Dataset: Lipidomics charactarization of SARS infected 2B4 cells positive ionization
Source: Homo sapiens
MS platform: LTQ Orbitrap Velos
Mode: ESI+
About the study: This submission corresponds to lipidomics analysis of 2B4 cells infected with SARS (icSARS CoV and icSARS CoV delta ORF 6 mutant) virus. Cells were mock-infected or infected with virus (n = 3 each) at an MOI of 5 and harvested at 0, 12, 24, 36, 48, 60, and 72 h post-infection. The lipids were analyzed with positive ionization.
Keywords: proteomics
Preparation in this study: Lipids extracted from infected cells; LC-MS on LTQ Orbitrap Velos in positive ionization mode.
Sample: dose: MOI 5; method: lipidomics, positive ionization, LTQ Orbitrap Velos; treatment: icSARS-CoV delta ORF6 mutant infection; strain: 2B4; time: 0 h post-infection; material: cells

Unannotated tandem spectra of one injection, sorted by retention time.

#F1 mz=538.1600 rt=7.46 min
  149.0447 = 64
  151.0415 = 14
  167.0554 = 20
  223.0793 = 10
  281.0505 = 43
  282.0508 = 20
  283.0480 = 44
  299.0612 = 80
  300.0625 = 32
  301.0585 = 89
  344.9754 = 10
  346.9735 = 21
  361.0269 = 19
  378.8867 = 27
  417.0338 = 51
  460.9508 = 100
  462.9287 = 18
  478.9609 = 28
  480.9418 = 12
  520.0239 = 44
  521.9175 = 73
  522.9143 = 47

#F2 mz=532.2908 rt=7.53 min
  391.3566 = 8
  411.0746 = 9
  418.2146 = 16
  445.2530 = 18
  456.2108 = 11
  471.3625 = 9
  472.2812 = 23
  479.2720 = 8
  488.2143 = 12
  491.0158 = 33
  492.0101 = 12
  497.2525 = 36
  501.2300 = 17
  502.2465 = 51
  503.1312 = 8
  504.1732 = 23
  505.0644 = 12
  514.1297 = 95
  515.1494 = 100
  516.0814 = 9
  522.7621 = 13
  523.7611 = 15

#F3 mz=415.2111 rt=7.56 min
  91.0597 = 3
  119.0463 = 100
  126.9904 = 7
  133.0132 = 5
  227.0722 = 2
  247.0539 = 3
  277.0927 = 7
  279.1571 = 4
  295.0880 = 26
  397.1570 = 12
  398.0905 = 2

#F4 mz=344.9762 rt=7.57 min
  99.0444 = 5
  106.0864 = 5
  173.0806 = 6
  174.8985 = 8
  268.8860 = 6
  268.9781 = 13
  269.9782 = 17
  270.2783 = 7
  285.0089 = 8
  286.0092 = 5
  286.8959 = 13
  288.2893 = 61
  289.2916 = 7
  308.0603 = 8
  309.0617 = 7
  309.1466 = 6
  313.2197 = 6
  315.0042 = 5
  326.0721 = 74
  327.0724 = 100
  327.1576 = 11
  344.9778 = 12

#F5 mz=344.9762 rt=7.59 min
  185.1190 = 2
  240.9093 = 3
  250.9626 = 2
  271.1337 = 3
  283.1805 = 3
  285.0799 = 4
  288.1834 = 6
  289.2243 = 3
  299.1766 = 5
  301.1523 = 2
  309.1762 = 7
  313.1872 = 5
  315.0479 = 5
  317.1362 = 4
  326.1124 = 25
  327.1137 = 100
  328.1375 = 14
  328.9449 = 14

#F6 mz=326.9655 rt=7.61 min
  133.0200 = 8
  175.0341 = 9
  211.0538 = 5
  213.0866 = 4
  221.0827 = 4
  225.1418 = 4
  233.1239 = 4
  250.9664 = 77
  253.1569 = 6
  255.1314 = 6
  256.1200 = 17
  267.1737 = 8
  271.1611 = 8
  281.1536 = 31
  283.1978 = 5
  285.1601 = 4
  291.2143 = 7
  297.1496 = 7
  299.1994 = 7
  308.3133 = 17
  309.1444 = 100
  310.1086 = 6

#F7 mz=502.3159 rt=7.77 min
  361.2554 = 19
  388.1551 = 4
  408.1051 = 4
  415.2335 = 10
  441.3964 = 4
  442.2846 = 4
  443.2937 = 6
  445.2540 = 3
  456.3438 = 4
  459.5175 = 5
  460.9112 = 13
  461.9828 = 7
  466.0842 = 5
  467.2398 = 10
  470.4372 = 3
  472.3211 = 13
  484.2406 = 52
  485.3004 = 100
  486.0914 = 5
  493.1982 = 7
  493.9108 = 4
  496.0510 = 3

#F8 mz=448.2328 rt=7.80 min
  120.0697 = 4
  312.2613 = 3
  314.1393 = 4
  335.1642 = 3
  337.1257 = 3
  388.3022 = 4
  389.1300 = 3
  393.1138 = 4
  400.1242 = 23
  402.1841 = 8
  404.3947 = 6
  407.1120 = 12
  412.2509 = 6
  413.2566 = 19
  418.2092 = 6
  430.1156 = 72
  431.2025 = 100
  432.1593 = 42
  433.3570 = 3
  438.4819 = 6
  439.2248 = 6
  439.8595 = 7

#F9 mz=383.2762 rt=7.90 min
  165.0259 = 26
  209.0170 = 25
  247.0987 = 12
  269.1081 = 100
  291.1336 = 2
  313.1340 = 51
  337.1759 = 7
  365.1232 = 12
  366.1207 = 2

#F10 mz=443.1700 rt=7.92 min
  111.0539 = 4
  119.0124 = 38
  132.9540 = 7
  158.9143 = 24
  163.0163 = 11
  279.0511 = 9
  291.0621 = 26
  293.1162 = 13
  309.0668 = 100
  323.0071 = 2
  328.9691 = 2
  349.0294 = 3
  383.3061 = 6
  397.2181 = 4
  401.9428 = 14
  407.1765 = 3
  413.2314 = 21
  415.3168 = 2
  424.4227 = 5
  425.1789 = 62
  426.2307 = 9
  433.8776 = 2

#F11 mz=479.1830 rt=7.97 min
  119.0359 = 88
  211.0628 = 5
  251.0935 = 57
  279.1281 = 43
  341.1836 = 4
  343.0562 = 12
  359.0826 = 4
  361.0985 = 53
  365.0258 = 12
  397.1574 = 47
  418.9872 = 15
  423.0520 = 5
  437.1276 = 4
  437.9658 = 5
  438.8933 = 5
  444.1429 = 6
  449.2231 = 9
  451.2010 = 4
  456.6960 = 4
  461.0811 = 100
  462.0398 = 39
  462.9152 = 9

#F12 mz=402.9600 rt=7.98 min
  163.0723 = 1
  233.1528 = 2
  283.2628 = 13
  284.2632 = 2
  285.1221 = 2
  286.1266 = 2
  287.1187 = 8
  288.1377 = 1
  289.1359 = 6
  315.1326 = 9
  319.2230 = 1
  332.1678 = 4
  333.1617 = 10
  344.9753 = 7
  345.9760 = 6
  357.1898 = 1
  365.2626 = 2
  384.0654 = 2
  385.0574 = 3
  385.2104 = 3
  386.9313 = 7
  402.9565 = 100

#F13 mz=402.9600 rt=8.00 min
  270.3018 = 6
  283.2750 = 25
  284.2676 = 7
  289.1829 = 9
  309.0616 = 8
  315.2447 = 7
  321.0715 = 34
  331.1677 = 9
  332.2324 = 12
  333.2509 = 26
  343.2050 = 7
  347.1790 = 7
  357.2210 = 13
  365.3948 = 6
  367.3207 = 17
  375.1689 = 10
  384.2907 = 29
  385.1723 = 100
  386.0910 = 37
  387.1017 = 6
  387.9900 = 32
  393.8148 = 7

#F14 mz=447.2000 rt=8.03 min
  149.0177 = 4
  174.8830 = 15
  279.1402 = 6
  283.1794 = 4
  289.2061 = 4
  297.1837 = 6
  307.1102 = 8
  313.1686 = 6
  336.0812 = 7
  358.2449 = 4
  371.2723 = 4
  377.2095 = 6
  383.1464 = 4
  387.4040 = 4
  401.1991 = 16
  403.1939 = 7
  411.1926 = 7
  417.1840 = 18
  429.1552 = 67
  430.1801 = 33
  431.1015 = 100
  437.8014 = 14

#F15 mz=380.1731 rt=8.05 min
  113.0881 = 6
  158.8992 = 6
  161.9854 = 9
  180.9795 = 21
  184.8251 = 7
  195.0350 = 8
  198.9632 = 9
  198.9906 = 11
  235.1621 = 7
  242.9556 = 12
  255.0260 = 12
  265.1761 = 10
  299.0170 = 100
  309.2030 = 18
  315.8749 = 8
  317.2572 = 6
  362.1392 = 7

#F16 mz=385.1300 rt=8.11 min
  165.0882 = 100
  166.0804 = 9
  166.0927 = 42
  181.1193 = 4
  202.9619 = 17
  209.1144 = 13
  210.1186 = 8
  220.9724 = 39
  247.1666 = 5
  248.1699 = 9
  263.0449 = 4
  269.1718 = 21
  270.1752 = 37
  271.1774 = 4
  314.2012 = 4
  338.2383 = 4

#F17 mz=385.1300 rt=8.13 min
  165.0638 = 3
  166.0735 = 2
  210.0829 = 2
  220.9367 = 11
  269.1472 = 6
  270.1483 = 10
  303.0267 = 100
  313.1463 = 2
  314.1696 = 6
  367.1930 = 5

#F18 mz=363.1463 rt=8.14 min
  123.1178 = 3
  139.0724 = 6
  149.0230 = 4
  151.0725 = 15
  189.9102 = 3
  233.1495 = 17
  247.1272 = 4
  249.1141 = 4
  249.1452 = 6
  251.0468 = 100
  269.0782 = 4
  269.1361 = 3
  281.1714 = 8
  293.0849 = 6
  293.1724 = 13
  307.1093 = 65
  317.2082 = 12
  326.9672 = 7
  335.1272 = 5
  344.9765 = 62
  345.1090 = 9
  346.9757 = 5

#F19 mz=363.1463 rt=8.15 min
  149.0105 = 7
  195.1855 = 6
  199.0697 = 4
  247.0673 = 24
  249.2142 = 8
  251.1112 = 6
  265.1843 = 5
  269.0674 = 5
  281.0170 = 11
  293.1416 = 12
  303.0973 = 7
  305.2659 = 6
  307.1079 = 83
  317.1559 = 11
  319.1971 = 4
  327.0122 = 33
  328.0989 = 4
  328.9843 = 8
  333.2137 = 6
  335.2211 = 9
  345.1175 = 100
  346.1982 = 15

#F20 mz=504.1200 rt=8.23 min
  385.1012 = 3
  421.9222 = 4
  431.1629 = 3
  469.1747 = 4
  485.4248 = 3
  486.3424 = 9
  487.1773 = 100
  487.8958 = 3
  495.7819 = 2

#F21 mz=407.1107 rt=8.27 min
  198.9645 = 27
  242.9542 = 61
  281.0427 = 8
  325.0323 = 100
  407.1105 = 65

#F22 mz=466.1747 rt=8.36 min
  126.9487 = 4
  153.9394 = 3
  157.0646 = 4
  169.8636 = 3
  198.8871 = 3
  199.7887 = 3
  220.1743 = 5
  232.9225 = 3
  294.3164 = 16
  306.8090 = 4
  312.3232 = 6
  337.0213 = 14
  339.1366 = 3
  339.1530 = 3
  346.3712 = 4
  393.0851 = 100
  406.8528 = 4
  436.1583 = 3
  449.1476 = 4
  460.3918 = 4
  464.4231 = 3

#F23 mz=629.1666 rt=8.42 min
  181.0058 = 3
  341.2395 = 5
  342.2647 = 4
  393.0425 = 31
  449.1249 = 12
  493.1056 = 15
  573.0905 = 100
  574.0989 = 5
  611.2315 = 5
  612.2231 = 2

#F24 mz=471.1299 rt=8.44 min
  119.1255 = 9
  333.1635 = 6
  356.9472 = 12
  371.1868 = 11
  377.1798 = 8
  377.9297 = 6
  381.2566 = 6
  382.3704 = 6
  401.2866 = 22
  409.2535 = 5
  411.2449 = 13
  413.0628 = 5
  415.2291 = 19
  425.3468 = 7
  435.3159 = 13
  436.3110 = 6
  441.2786 = 37
  443.3546 = 7
  452.3237 = 11
  453.2144 = 100
  454.2094 = 29
  456.0559 = 6

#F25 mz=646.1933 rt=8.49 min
  555.3206 = 3
  573.1811 = 4
  583.3326 = 3
  593.3680 = 3
  601.4357 = 2
  610.7544 = 5
  611.4260 = 17
  627.4003 = 3
  628.4788 = 17
  629.2125 = 100
  637.2936 = 3

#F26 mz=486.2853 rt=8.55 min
  102.1277 = 61
  107.0782 = 34
  119.0857 = 55
  145.1213 = 38
  192.8222 = 38
  238.0540 = 60
  238.0766 = 32
  263.0452 = 77
  292.8087 = 36
  299.9373 = 37
  339.1046 = 61
  358.4059 = 35
  372.2323 = 100
  390.2409 = 77
  393.8709 = 36
  408.0320 = 36
  450.2711 = 41
  462.9263 = 58

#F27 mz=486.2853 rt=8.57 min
  263.0715 = 6
  301.1072 = 6
  357.1247 = 18
  372.2623 = 12
  385.2606 = 5
  397.1101 = 11
  399.1141 = 16
  403.9503 = 9
  405.9862 = 6
  413.1586 = 33
  426.1576 = 6
  442.1734 = 7
  443.4997 = 5
  444.8139 = 8
  450.2962 = 7
  451.3377 = 13
  456.1971 = 11
  457.2054 = 6
  464.1841 = 10
  468.2441 = 100
  469.1853 = 82
  477.5801 = 10

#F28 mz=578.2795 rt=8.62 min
  158.9963 = 10
  209.1351 = 7
  237.2370 = 7
  239.2156 = 15
  247.2205 = 7
  265.2278 = 25
  321.2241 = 7
  444.2126 = 12
  445.0740 = 7
  469.2792 = 14
  493.2838 = 8
  497.2047 = 7
  515.4613 = 6
  522.4159 = 7
  525.2827 = 21
  533.4559 = 11
  534.3506 = 7
  542.3344 = 10
  543.2905 = 100
  560.1899 = 62
  561.2028 = 67
  569.6912 = 16

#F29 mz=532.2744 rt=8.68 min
  413.2269 = 3
  415.1331 = 2
  441.1757 = 7
  453.2483 = 16
  459.1970 = 3
  471.2161 = 7
  497.2300 = 76
  504.1558 = 2
  514.3995 = 8
  515.2661 = 100

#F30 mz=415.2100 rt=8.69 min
  91.0541 = 3
  119.0507 = 100
  126.9824 = 7
  133.0178 = 5
  151.0353 = 2
  203.0816 = 2
  247.0540 = 3
  277.0946 = 7
  279.1146 = 3
  295.0953 = 24
  313.1581 = 5
  397.1585 = 24

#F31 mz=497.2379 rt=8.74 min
  195.0748 = 4
  226.1326 = 2
  227.1120 = 3
  265.1330 = 2
  273.0749 = 34
  285.1841 = 3
  295.1375 = 5
  395.1983 = 17
  397.2180 = 100
  413.2002 = 3
  441.1960 = 59
  469.2493 = 3
  479.2453 = 14
  480.1404 = 5

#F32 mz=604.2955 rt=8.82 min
  265.2263 = 4
  273.1463 = 2
  375.1344 = 4
  467.1535 = 5
  469.3847 = 10
  485.2426 = 12
  487.2719 = 4
  497.2386 = 4
  513.2323 = 62
  525.3202 = 6
  531.2391 = 15
  543.3059 = 10
  569.2748 = 100
  569.9673 = 4
  586.4038 = 11
  587.2932 = 46
  587.9625 = 3

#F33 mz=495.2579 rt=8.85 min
  201.0307 = 2
  219.0153 = 4
  221.0533 = 27
  277.0945 = 6
  295.1382 = 2
  347.1936 = 6
  377.1970 = 7
  395.2303 = 100
  439.2611 = 5
  453.7271 = 3
  477.2486 = 82
  478.1715 = 4

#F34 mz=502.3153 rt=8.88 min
  361.2489 = 33
  408.1264 = 5
  409.2141 = 7
  415.2010 = 8
  417.1256 = 4
  426.2277 = 7
  429.2412 = 8
  442.3339 = 9
  456.2942 = 5
  457.2086 = 4
  458.2559 = 8
  459.3043 = 8
  460.4836 = 4
  461.1184 = 5
  466.2985 = 7
  467.2478 = 21
  470.2237 = 6
  472.2701 = 30
  484.2464 = 86
  485.2737 = 100
  493.0284 = 12
  493.7689 = 11

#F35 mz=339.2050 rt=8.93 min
  226.2789 = 3
  227.1173 = 5
  239.1855 = 3
  240.2859 = 4
  245.0545 = 3
  250.1607 = 2
  251.1434 = 3
  254.2976 = 3
  255.2014 = 5
  265.1427 = 5
  268.2357 = 3
  269.1199 = 57
  279.2497 = 5
  283.1687 = 5
  293.2246 = 7
  295.0893 = 2
  303.2587 = 32
  304.3493 = 12
  309.1846 = 3
  311.1333 = 4
  321.2378 = 100
  322.2977 = 30

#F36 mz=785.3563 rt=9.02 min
  184.0732 = 11
  185.0772 = 1
  187.0964 = 2
  207.9980 = 3
  209.0799 = 1
  227.0888 = 2
  227.1275 = 1
  245.1368 = 2
  304.9384 = 1
  355.1359 = 9
  373.1855 = 1
  395.1664 = 11
  413.1774 = 19
  435.1956 = 1
  453.2086 = 13
  541.2246 = 21
  581.2560 = 16
  599.2660 = 20
  639.2974 = 11
  727.3163 = 1
  785.3562 = 100

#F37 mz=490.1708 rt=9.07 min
  119.0125 = 35
  133.1047 = 11
  340.1507 = 14
  396.1209 = 23
  413.2442 = 12
  414.2338 = 8
  427.2249 = 20
  430.2537 = 8
  431.1489 = 18
  434.3129 = 9
  444.1933 = 24
  445.1707 = 10
  447.1909 = 8
  454.2396 = 9
  455.2139 = 23
  460.3503 = 10
  471.2446 = 10
  472.1983 = 100
  473.1906 = 52
  473.8902 = 10
  481.3156 = 10
  481.9771 = 10

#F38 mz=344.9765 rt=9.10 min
  201.1097 = 28
  202.1521 = 17
  225.2167 = 4
  253.1075 = 4
  271.1729 = 8
  272.1228 = 7
  275.0627 = 5
  281.0901 = 4
  285.1281 = 8
  288.1655 = 5
  289.1357 = 12
  299.2055 = 9
  301.2049 = 5
  307.3132 = 6
  309.1474 = 16
  313.2817 = 6
  314.9844 = 7
  317.1425 = 7
  326.2400 = 18
  327.1682 = 100
  328.1700 = 15
  328.9733 = 11

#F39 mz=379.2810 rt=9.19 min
  233.1333 = 5
  265.1781 = 100
  303.1962 = 14
  309.1711 = 56
  323.1533 = 2
  333.2369 = 14
  343.2016 = 3
  349.2217 = 7
  351.2270 = 2
  361.1783 = 20
  362.1033 = 5

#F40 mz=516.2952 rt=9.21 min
  375.3344 = 10
  380.0506 = 7
  405.1523 = 9
  422.1540 = 6
  423.2033 = 6
  429.3186 = 7
  453.2068 = 6
  455.2017 = 6
  456.3343 = 15
  459.2788 = 16
  460.2460 = 54
  470.2741 = 13
  473.3179 = 13
  480.3629 = 7
  481.2081 = 32
  486.2776 = 11
  498.2387 = 87
  499.2439 = 100
  504.0348 = 8
  504.9497 = 9
  507.5966 = 15
  508.3403 = 5

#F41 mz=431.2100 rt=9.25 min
  119.0248 = 100
  119.9863 = 9
  126.9663 = 7
  133.0065 = 9
  135.0225 = 92
  148.9811 = 5
  267.1038 = 16
  277.0416 = 4
  279.0782 = 10
  280.0851 = 13
  281.1105 = 37
  293.0542 = 6
  295.0446 = 18
  311.0977 = 19
  319.0169 = 14
  320.1010 = 14
  320.8819 = 9
  325.1620 = 8
  343.1051 = 12
  387.2248 = 4
  412.2052 = 10
  413.1711 = 55

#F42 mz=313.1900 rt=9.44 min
  238.1029 = 4
  239.0977 = 11
  256.1224 = 12
  257.1151 = 35
  267.1537 = 2
  285.1281 = 2
  293.1814 = 8
  294.2276 = 5
  295.1395 = 100
  295.7406 = 5

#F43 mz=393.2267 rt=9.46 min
  161.0035 = 3
  207.1446 = 2
  233.0967 = 100
  300.2190 = 8
  323.1786 = 5
  337.0157 = 10
  375.1686 = 13

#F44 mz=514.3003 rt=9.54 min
  269.1537 = 3
  270.1925 = 3
  373.3008 = 2
  423.1876 = 4
  438.1348 = 3
  439.1420 = 7
  441.1961 = 10
  458.2654 = 3
  467.2339 = 3
  468.1591 = 100
  469.1733 = 5
  479.2288 = 18
  496.3140 = 14
  497.2195 = 28
  505.3896 = 3

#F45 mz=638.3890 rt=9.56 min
  439.4196 = 4
  453.2651 = 4
  523.7277 = 3
  525.1136 = 6
  532.2731 = 5
  544.2441 = 6
  545.1564 = 3
  547.1136 = 7
  578.3282 = 10
  582.2634 = 10
  592.2388 = 5
  593.2074 = 3
  594.3050 = 3
  595.3047 = 4
  602.2065 = 3
  603.2953 = 26
  608.2952 = 3
  609.3527 = 3
  620.3032 = 38
  621.2886 = 100
  622.2899 = 3
  629.5859 = 5

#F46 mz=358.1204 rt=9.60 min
  111.0691 = 3
  128.9678 = 4
  133.0773 = 4
  147.0752 = 4
  148.9916 = 7
  186.0382 = 5
  191.1315 = 3
  194.0212 = 4
  235.1449 = 3
  247.0506 = 6
  269.1033 = 8
  277.1096 = 16
  294.0780 = 11
  295.0948 = 53
  312.0791 = 65
  313.1250 = 3
  322.1746 = 5
  323.2247 = 3
  339.2361 = 3
  340.1162 = 100
  341.1273 = 22
  342.0418 = 5

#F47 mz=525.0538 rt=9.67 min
  281.1175 = 4
  411.1405 = 4
  413.2124 = 6
  431.1364 = 5
  433.1067 = 17
  440.1677 = 5
  451.2495 = 7
  453.2518 = 9
  465.3341 = 8
  469.1726 = 10
  478.2815 = 7
  479.2336 = 10
  481.2350 = 9
  489.2720 = 12
  490.2831 = 7
  493.3027 = 5
  495.3810 = 7
  497.2458 = 5
  506.3428 = 47
  507.2978 = 100
  508.2238 = 31
  516.6881 = 4

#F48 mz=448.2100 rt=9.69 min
  235.0739 = 8
  280.1685 = 3
  297.1469 = 5
  298.1635 = 5
  299.0571 = 9
  329.0887 = 4
  345.2416 = 4
  377.2565 = 6
  391.2017 = 7
  392.1963 = 7
  393.1718 = 6
  402.2433 = 7
  404.2099 = 5
  412.2414 = 5
  413.2069 = 17
  416.2285 = 4
  420.2483 = 4
  429.1982 = 12
  430.2064 = 90
  431.1869 = 100
  432.1241 = 17
  439.3774 = 10

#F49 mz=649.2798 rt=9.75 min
  336.1151 = 4
  420.1416 = 17
  430.1897 = 2
  458.2458 = 3
  488.2861 = 2
  512.2258 = 13
  514.2582 = 52
  530.2268 = 100
  532.2537 = 40
  558.2293 = 30
  570.3024 = 10
  573.3229 = 2
  576.2363 = 24
  588.3146 = 49
  589.3278 = 5
  613.4745 = 5
  614.3005 = 61
  619.1835 = 2
  630.5164 = 3
  631.3964 = 19
  632.3169 = 58
  632.9472 = 2

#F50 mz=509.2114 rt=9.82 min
  293.2484 = 4
  297.1369 = 4
  300.1851 = 12
  341.2320 = 5
  381.1410 = 36
  411.2238 = 6
  422.3347 = 9
  424.1739 = 9
  429.1694 = 6
  449.1835 = 4
  453.2119 = 37
  463.2414 = 26
  465.2331 = 5
  473.3494 = 8
  474.2120 = 31
  477.2408 = 5
  479.2655 = 7
  481.2842 = 5
  490.4051 = 9
  491.2632 = 69
  492.2075 = 100
  500.5993 = 4

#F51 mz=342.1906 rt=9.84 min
  223.0615 = 17
  225.2101 = 2
  265.1658 = 4
  269.0589 = 7
  271.0947 = 10
  279.1002 = 4
  281.1938 = 4
  285.3530 = 3
  286.1275 = 10
  289.2030 = 4
  296.1303 = 6
  297.2160 = 4
  306.3108 = 4
  307.1284 = 39
  313.1874 = 2
  314.1266 = 3
  323.2079 = 9
  324.1830 = 32
  325.1147 = 100
  325.7228 = 4
  326.9495 = 6

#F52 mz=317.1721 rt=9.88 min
  197.1558 = 3
  198.2074 = 2
  261.0739 = 13
  263.1822 = 2
  271.1324 = 22
  275.1855 = 2
  279.2018 = 6
  281.1480 = 5
  289.1700 = 7
  298.1812 = 3
  299.1215 = 100
  300.0691 = 3

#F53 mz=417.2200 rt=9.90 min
  91.0368 = 4
  117.0651 = 2
  119.0281 = 100
  120.0143 = 70
  121.0231 = 19
  126.9907 = 8
  127.9654 = 4
  133.0176 = 4
  134.0451 = 4
  248.0717 = 2
  249.0561 = 3
  260.0582 = 2
  277.0351 = 2
  278.0709 = 5
  279.0700 = 8
  280.1604 = 2
  281.1249 = 3
  295.0569 = 5
  296.0933 = 16
  297.0638 = 24
  399.1740 = 9

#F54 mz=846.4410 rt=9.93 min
  281.1139 = 5
  283.0928 = 3
  415.1849 = 100
  432.2084 = 68
  460.3181 = 4
  507.3234 = 6
  564.5667 = 3
  585.4727 = 4
  586.5962 = 3
  647.5812 = 4
  660.5543 = 5
  661.6357 = 55
  711.3247 = 3
  765.3007 = 4
  786.5534 = 5
  793.5641 = 5
  803.4285 = 4
  811.4206 = 21
  816.2122 = 3
  827.5910 = 12
  828.5106 = 28
  829.5021 = 24

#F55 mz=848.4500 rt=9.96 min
  415.3176 = 27
  416.3124 = 46
  417.1240 = 33
  432.2529 = 21
  433.2734 = 32
  649.6193 = 23
  663.6360 = 46
  715.3362 = 38
  722.1497 = 14
  747.6152 = 46
  748.4350 = 18
  757.5031 = 17
  767.2645 = 28
  785.4493 = 37
  792.4182 = 16
  805.3668 = 25
  812.6836 = 14
  813.5480 = 38
  818.9564 = 21
  829.5948 = 42
  830.4515 = 58
  831.3774 = 100

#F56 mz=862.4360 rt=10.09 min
  453.3505 = 6
  518.4662 = 7
  547.3856 = 10
  603.4623 = 7
  651.5594 = 17
  663.2584 = 11
  677.5397 = 44
  695.4525 = 35
  755.7393 = 7
  773.5184 = 7
  775.5045 = 9
  781.5263 = 6
  801.2803 = 6
  807.4662 = 6
  809.4644 = 6
  818.6337 = 13
  819.5228 = 7
  826.3594 = 8
  827.4997 = 100
  836.4473 = 6
  844.5182 = 64
  845.3345 = 41

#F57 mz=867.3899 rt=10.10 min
  437.1570 = 100
  437.7719 = 5
  449.9457 = 3
  453.1769 = 99
  496.7864 = 3
  585.5509 = 4
  682.6957 = 3
  761.3470 = 3
  766.4088 = 3
  773.3755 = 3
  785.2559 = 3
  786.3389 = 3
  807.4109 = 4
  811.4077 = 4
  814.5333 = 3
  821.4023 = 7
  823.4454 = 5
  831.4933 = 7
  832.5084 = 7
  849.3746 = 50
  850.3583 = 14
  867.3915 = 33

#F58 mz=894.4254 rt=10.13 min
  464.1829 = 18
  573.3618 = 14
  612.6344 = 16
  709.7145 = 48
  721.5234 = 17
  743.0144 = 14
  759.4152 = 25
  760.4551 = 28
  794.5522 = 20
  818.3264 = 15
  834.8246 = 17
  838.4181 = 15
  841.5006 = 23
  842.5298 = 15
  849.8605 = 14
  858.3057 = 21
  859.3859 = 100
  862.4422 = 24
  864.3051 = 15
  876.4636 = 91
  877.3500 = 89
  886.0063 = 27

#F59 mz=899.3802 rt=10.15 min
  411.0740 = 10
  453.1937 = 100
  469.1701 = 40
  527.2591 = 15
  585.3340 = 10
  601.3120 = 27
  603.3293 = 26
  605.8052 = 12
  619.4688 = 37
  639.4604 = 31
  644.9122 = 14
  726.4434 = 13
  739.7267 = 10
  749.3086 = 10
  785.5060 = 21
  805.3153 = 16
  855.5969 = 24
  863.4514 = 10
  867.4686 = 11
  869.7348 = 19
  881.3063 = 89
  882.3741 = 57

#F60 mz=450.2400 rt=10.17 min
  91.0514 = 12
  91.9847 = 11
  113.0593 = 60
  114.0623 = 39
  119.0856 = 24
  133.0645 = 100
  135.0791 = 12
  146.1020 = 12
  195.1370 = 33
  231.0038 = 15
  231.1485 = 13
  233.1501 = 35
  276.3068 = 12
  305.9612 = 12
  327.2749 = 15
  337.0172 = 16
  356.1034 = 15
  394.0848 = 22
